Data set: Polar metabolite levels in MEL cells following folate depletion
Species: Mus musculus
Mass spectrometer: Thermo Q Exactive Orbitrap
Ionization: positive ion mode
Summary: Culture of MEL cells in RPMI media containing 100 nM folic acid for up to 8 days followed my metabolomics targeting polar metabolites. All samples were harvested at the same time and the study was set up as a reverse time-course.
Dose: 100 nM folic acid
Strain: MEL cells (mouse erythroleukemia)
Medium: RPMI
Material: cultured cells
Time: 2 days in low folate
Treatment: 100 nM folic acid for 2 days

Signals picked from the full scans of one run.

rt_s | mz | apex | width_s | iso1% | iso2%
849 | 167.154 | 3.7e5 | 203 | - | -
849 | 210.196 | 3.2e5 | 258 | - | -
849 | 143.154 | 3.1e5 | 342 | - | -
849 | 182.165 | 2.5e5 | 258 | - | -
849 | 186.196 | 2.3e5 | 267 | - | -
849 | 175.056 | 1.5e5 | 4 | - | -
849 | 162.929 | 1.3e5 | 56 | - | -
849 | 202.921 | 9.1e4 | 48 | - | -
849 | 136.021 | 7.6e4 | 198 | - | -
850 | 70.065 | 2.9e5 | 4 | - | -
850 | 779.243 | 1.0e5 | 16 | - | -
850 | 116.107 | 8.4e4 | 59 | - | -
852 | 715.058 | 2.1e5 | 4 | - | -
852 | 175.041 | 1.3e5 | 7 | - | -
853 | 175.195 | 1.4e5 | 9 | - | -
853 | 324.216 | 1.0e5 | 320 | - | -
853 | 933.638 | 1.0e5 | 7 | - | -
853 | 198.112 | 8.9e4 | 6 | - | -
853 | 763.244 | 7.5e4 | 6 | - | -
854 | 175.126 | 9.0e5 | 12 | - | -
854 | 175.182 | 2.2e5 | 9 | - | -
854 | 175.105 | 2.0e5 | 10 | - | -
854 | 138.105 | 1.7e5 | 7 | - | -
854 | 558.986 | 1.1e5 | 16 | - | -
854 | 253.096 | 1.0e5 | 10 | - | -
854 | 117.139 | 7.9e4 | 58 | - | -
854 | 464.373 | 7.8e4 | 146 | - | -
856 | 70.065 | 5.1e5 | 6 | - | -
856 | 175.108 | 3.4e5 | 23 | - | -
856 | 175.043 | 1.9e5 | 6 | - | -
856 | 177.126 | 1.4e5 | 7 | - | -
857 | 173.103 | 6.1e5 | 19 | - | -
857 | 158.092 | 5.8e5 | 26 | - | -
857 | 175.056 | 2.8e5 | 13 | - | -
857 | 213.066 | 1.4e5 | 16 | - | -
857 | 218.186 | 1.3e5 | 61 | - | -
857 | 179.090 | 1.0e5 | 20 | - | -
857 | 186.149 | 8.3e4 | 281 | - | -
859 | 371.212 | 5.5e5 | 16 | 14 | -
859 | 145.108 | 4.2e5 | 22 | - | -
